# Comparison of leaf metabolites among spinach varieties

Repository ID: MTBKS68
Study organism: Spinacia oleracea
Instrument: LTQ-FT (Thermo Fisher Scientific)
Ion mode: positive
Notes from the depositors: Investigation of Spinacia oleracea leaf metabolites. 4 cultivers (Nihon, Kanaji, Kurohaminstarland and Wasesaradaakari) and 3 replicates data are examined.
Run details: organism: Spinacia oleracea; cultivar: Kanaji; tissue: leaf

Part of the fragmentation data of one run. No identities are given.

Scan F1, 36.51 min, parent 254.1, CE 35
STRONG (above 50% of base peak)	151.1
MEDIUM (15-50%)	152.2
WEAK (below 15%)	238.3,129.2,226.1,239.1,197.3,198.1,225.2,240.1,182.2,103.1,165.2,180.1,168.0,166.2,186.2,107.1,130.8

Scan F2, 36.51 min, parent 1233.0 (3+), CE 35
STRONG (above 50% of base peak)	1366.8
MEDIUM (15-50%)	1489.3,1490.0,1638.5,1086.8,1212.6,754.7,1416.8,1193.8,1416.0,1595.5
WEAK (below 15%)	718.3,1630.1,1032.3,1211.3,812.1,1629.4,1021.1,1531.7,865.5,1649.3,1545.8,846.8,1367.4,1154.8,598.3,821.3,681.9,1589.5,769.3,845.6,1180.8,1369.0,944.5,1004.4,586.7

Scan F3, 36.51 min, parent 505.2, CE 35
STRONG (above 50% of base peak)	253.2
MEDIUM (15-50%)	329.2
WEAK (below 15%)	487.0,470.1,334.8,398.3,469.2

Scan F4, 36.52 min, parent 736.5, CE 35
STRONG (above 50% of base peak)	595.3

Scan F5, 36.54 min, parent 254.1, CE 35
STRONG (above 50% of base peak)	151.2
MEDIUM (15-50%)	152.1,239.1
WEAK (below 15%)	129.2,226.2,183.7,130.2,225.2,167.3,104.3,181.9,180.3,198.3,211.1,103.1,239.9,109.5,197.5,170.4,77.3,153.0,195.1

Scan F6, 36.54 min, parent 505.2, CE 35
STRONG (above 50% of base peak)	253.1,329.2
MEDIUM (15-50%)	487.2
WEAK (below 15%)	233.3,365.5,339.4,326.5,395.3,434.4,315.5,324.9,389.3,483.5,470.2,332.1,195.0,388.3,337.1,491.5,215.2,271.3,219.3,445.4,418.3,410.5,274.3,422.6,486.3,386.7,421.3

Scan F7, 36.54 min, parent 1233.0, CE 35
STRONG (above 50% of base peak)	1211.9,944.3,1212.6,1086.8
MEDIUM (15-50%)	1187.7,1122.7,1215.3,1054.4,801.4,866.3,655.1,946.6,498.1,1092.7,393.0,429.4
WEAK (below 15%)	420.6,700.3,701.1,375.3,865.2,908.1,672.3,587.2,690.2,526.0,827.6,718.4

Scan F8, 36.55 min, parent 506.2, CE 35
STRONG (above 50% of base peak)	263.2
MEDIUM (15-50%)	253.2,254.1
WEAK (below 15%)	293.2,307.1,344.2,416.4,147.3,330.2,496.8,282.3,329.5,460.1,446.1,489.5,425.3,325.3,289.3,274.8

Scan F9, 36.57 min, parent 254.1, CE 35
STRONG (above 50% of base peak)	151.2
MEDIUM (15-50%)	152.2,239.1
WEAK (below 15%)	198.5,129.1,238.1,226.3,225.6,130.3,166.3,153.1,168.6,254.3,240.2,171.1,167.3,185.3

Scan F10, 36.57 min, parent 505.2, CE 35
STRONG (above 50% of base peak)	253.1,329.1,459.2,487.1
MEDIUM (15-50%)	427.4,424.4,347.3
WEAK (below 15%)	446.6,473.0,195.3,362.2,299.1,470.0,266.2,397.2,343.1,490.2,474.5,366.2,388.1,339.2,436.4,315.6,344.5,350.2,359.1,477.1,346.0,470.6,415.2,234.2,284.3,503.6

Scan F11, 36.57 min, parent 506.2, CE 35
STRONG (above 50% of base peak)	263.1
MEDIUM (15-50%)	254.2,253.1
WEAK (below 15%)	263.9,425.2,307.2,289.1,497.6,353.5,280.8,329.4,330.2,283.6,317.4

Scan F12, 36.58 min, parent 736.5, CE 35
STRONG (above 50% of base peak)	595.4

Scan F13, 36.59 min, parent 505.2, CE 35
STRONG (above 50% of base peak)	329.1,253.1
MEDIUM (15-50%)	473.2,445.5,487.1,448.1,334.2
WEAK (below 15%)	469.2,397.4,420.5,419.6,184.3,365.4,277.2,367.1,212.9,496.3,313.0,403.4,209.4

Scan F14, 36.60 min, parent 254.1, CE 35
STRONG (above 50% of base peak)	152.1,151.1
MEDIUM (15-50%)	239.3,226.1
WEAK (below 15%)	186.2,240.4,153.1,129.2,182.2,198.1,130.4,108.1,141.0,107.5,207.9,254.4,154.1,209.5,180.2,210.4,177.4

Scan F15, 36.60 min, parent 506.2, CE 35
STRONG (above 50% of base peak)	263.1,253.1,254.1
WEAK (below 15%)	330.1,289.2,263.8,307.2,348.8,147.2,487.2,390.3,497.5,496.6,254.8,425.1,488.3,183.0,293.3,435.8,363.2

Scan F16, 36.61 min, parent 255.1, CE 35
STRONG (above 50% of base peak)	152.1,151.1
MEDIUM (15-50%)	153.2,240.2,130.5
WEAK (below 15%)	239.1,198.3,241.2,211.1,226.3,147.6,105.4,188.3,180.1,219.3,129.2,227.3,167.4,237.0,156.3,185.0,210.2,186.0,155.3,145.4,142.4,182.2,104.1,169.3,170.3,183.1,199.2,184.2

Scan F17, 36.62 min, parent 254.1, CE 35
STRONG (above 50% of base peak)	151.1,152.2
MEDIUM (15-50%)	226.3,239.2
WEAK (below 15%)	129.1,238.2,197.4,130.1,171.3,153.2,180.2,168.0,240.2,186.1,157.4,95.4,185.1,104.3,147.1,192.5,105.2,254.1,172.1,211.2,182.9,237.1

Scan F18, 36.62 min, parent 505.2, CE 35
STRONG (above 50% of base peak)	253.2
MEDIUM (15-50%)	329.0
WEAK (below 15%)	431.4,473.1,379.5,389.1,496.3,295.2,390.8,221.3,357.2,336.2,272.2,332.7,447.2,172.1,487.4,440.8,449.6,163.1,343.1,280.3,432.9

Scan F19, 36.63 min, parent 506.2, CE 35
STRONG (above 50% of base peak)	263.3,253.2
MEDIUM (15-50%)	254.2
WEAK (below 15%)	289.2,334.9,330.0,419.5,329.3,412.1,474.3,390.2,307.3,456.8,464.4,488.3,147.3,358.3,402.2,487.0,497.1,458.7,182.7,293.3,275.1,296.1

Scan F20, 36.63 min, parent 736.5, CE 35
STRONG (above 50% of base peak)	595.3

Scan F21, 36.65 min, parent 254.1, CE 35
STRONG (above 50% of base peak)	151.2,152.2
MEDIUM (15-50%)	130.2,239.0,129.2
WEAK (below 15%)	226.4,198.3,240.0,153.2,238.2,168.3,167.3,211.0,193.2,103.2,180.1,172.1,170.3,158.1,109.2

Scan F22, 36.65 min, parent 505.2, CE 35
STRONG (above 50% of base peak)	253.2
MEDIUM (15-50%)	329.0
WEAK (below 15%)	434.7,470.3,431.3,418.1,446.5,415.6,475.4

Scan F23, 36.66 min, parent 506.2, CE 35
STRONG (above 50% of base peak)	254.1,263.3,253.1
MEDIUM (15-50%)	330.3,358.5,425.5,491.2
WEAK (below 15%)	329.3,488.4,492.5,416.0,268.7,375.1,447.1,432.8,408.1,494.3,225.1,343.3,409.8,249.2,460.3,387.4,459.7,470.2,389.3,489.6

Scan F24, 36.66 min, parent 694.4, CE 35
STRONG (above 50% of base peak)	353.2,513.9
MEDIUM (15-50%)	514.8,567.8,335.3,261.2,659.0,497.3,277.0
WEAK (below 15%)	648.2,659.8,283.4,640.2,676.3,466.6,590.4,420.1,449.6,314.8,641.1,504.4,445.0,243.3,437.5,342.4,516.3,455.8

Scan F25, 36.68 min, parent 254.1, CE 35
STRONG (above 50% of base peak)	151.2
MEDIUM (15-50%)	152.2
WEAK (below 15%)	239.1,129.0,238.3,130.2,226.1,197.2,186.1,225.1,180.3,155.3,167.2,185.1,153.2,131.3

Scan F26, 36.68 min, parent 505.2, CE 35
STRONG (above 50% of base peak)	253.1
MEDIUM (15-50%)	329.1
WEAK (below 15%)	404.5,159.3,251.3,461.1,487.2,309.4

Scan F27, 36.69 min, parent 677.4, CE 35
STRONG (above 50% of base peak)	630.6,645.1,584.0,518.0
MEDIUM (15-50%)	633.9,589.1,591.1,533.3,425.0,660.4,659.3,367.1,587.4,554.2,633.1,277.2,515.3,444.2
WEAK (below 15%)	240.3,466.5,423.0,321.3

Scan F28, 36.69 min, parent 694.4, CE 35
STRONG (above 50% of base peak)	353.1,515.0
MEDIUM (15-50%)	659.3,513.9,497.3
WEAK (below 15%)	676.3,317.5,243.1,261.3,596.8,391.2,290.9,440.9,433.4,595.3,677.4,467.1,651.1,609.3,419.4,512.8,602.7,522.4,405.1,474.3,335.4,241.2

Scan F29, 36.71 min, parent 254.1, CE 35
STRONG (above 50% of base peak)	151.2,152.2
MEDIUM (15-50%)	239.2
WEAK (below 15%)	240.1,238.3,130.1,226.3,129.3,210.3,195.3,225.3,183.3,198.3,154.4,218.4,254.1,169.4,224.3,107.4,103.2,180.0,83.2,179.2,153.2

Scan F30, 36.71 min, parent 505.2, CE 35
STRONG (above 50% of base peak)	329.1,253.1
MEDIUM (15-50%)	358.3
WEAK (below 15%)	415.3,345.3,459.1,487.2,446.4,396.4,377.8,496.1,435.7,313.0,469.2,433.1,388.0,347.1,445.2,474.3,217.3,195.5,308.9,470.5,385.3,307.2,449.2,184.4,371.3,159.9

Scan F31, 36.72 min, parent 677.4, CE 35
STRONG (above 50% of base peak)	659.4,617.0,425.1
MEDIUM (15-50%)	647.5,211.2,583.5,569.1,475.5,379.2,387.4,633.4
WEAK (below 15%)	505.0,543.5,585.2,381.2

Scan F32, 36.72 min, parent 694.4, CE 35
STRONG (above 50% of base peak)	353.2
MEDIUM (15-50%)	514.5,659.0,497.1
WEAK (below 15%)	515.2,676.5,677.4,529.3,335.3,417.0,625.5,461.1,658.3,577.5,426.2,680.5,596.5,333.0,662.1,665.7,486.5,532.5,305.3,442.9,564.1

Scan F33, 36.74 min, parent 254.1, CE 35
STRONG (above 50% of base peak)	151.2,152.3
MEDIUM (15-50%)	239.2
WEAK (below 15%)	129.1,225.1,226.2,212.1,197.5,238.1,130.2,186.6,199.0,153.1,96.0,180.2,236.1,166.1,219.4,183.4,208.3,206.3,170.0,224.4,198.4

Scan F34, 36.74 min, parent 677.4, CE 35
STRONG (above 50% of base peak)	424.6,529.0,292.1,497.2,658.7
MEDIUM (15-50%)	536.3,624.3,535.4,647.3,610.4,591.4,634.0,641.1,551.3,633.4,565.6,567.2
WEAK (below 15%)	449.0,362.9,488.2,600.0

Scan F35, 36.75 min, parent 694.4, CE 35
STRONG (above 50% of base peak)	514.9,353.2
MEDIUM (15-50%)	659.0,676.3,497.5,242.9,596.6,577.2,261.4,420.3,429.2,397.3,340.0,532.4,347.0,394.6
WEAK (below 15%)	461.3,563.6,333.4,233.3,582.3,525.6,553.3

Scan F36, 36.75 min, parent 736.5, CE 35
STRONG (above 50% of base peak)	595.4

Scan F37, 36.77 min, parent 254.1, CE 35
STRONG (above 50% of base peak)	151.1
MEDIUM (15-50%)	152.2,238.2
WEAK (below 15%)	129.2,239.1,225.1,197.1,179.2,103.4,240.1,198.1,130.2,123.1,226.2,207.9,168.2,167.4

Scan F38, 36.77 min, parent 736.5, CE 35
STRONG (above 50% of base peak)	595.4

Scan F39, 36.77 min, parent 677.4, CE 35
STRONG (above 50% of base peak)	659.3,491.6
MEDIUM (15-50%)	632.6,375.2,511.8,286.2,565.3,660.3,658.7,342.2,288.2,347.3
WEAK (below 15%)	439.3,482.1,522.2

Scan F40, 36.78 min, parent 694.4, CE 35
STRONG (above 50% of base peak)	514.5,353.2
MEDIUM (15-50%)	613.0,461.2,392.8,633.2,571.1,655.8,622.7,663.9,351.6
WEAK (below 15%)	680.3,484.9,277.6,676.3,482.3,596.0,535.1,532.2,604.3,347.2,466.5,675.6,497.7,291.1,261.3,441.8,359.3,560.2,547.0
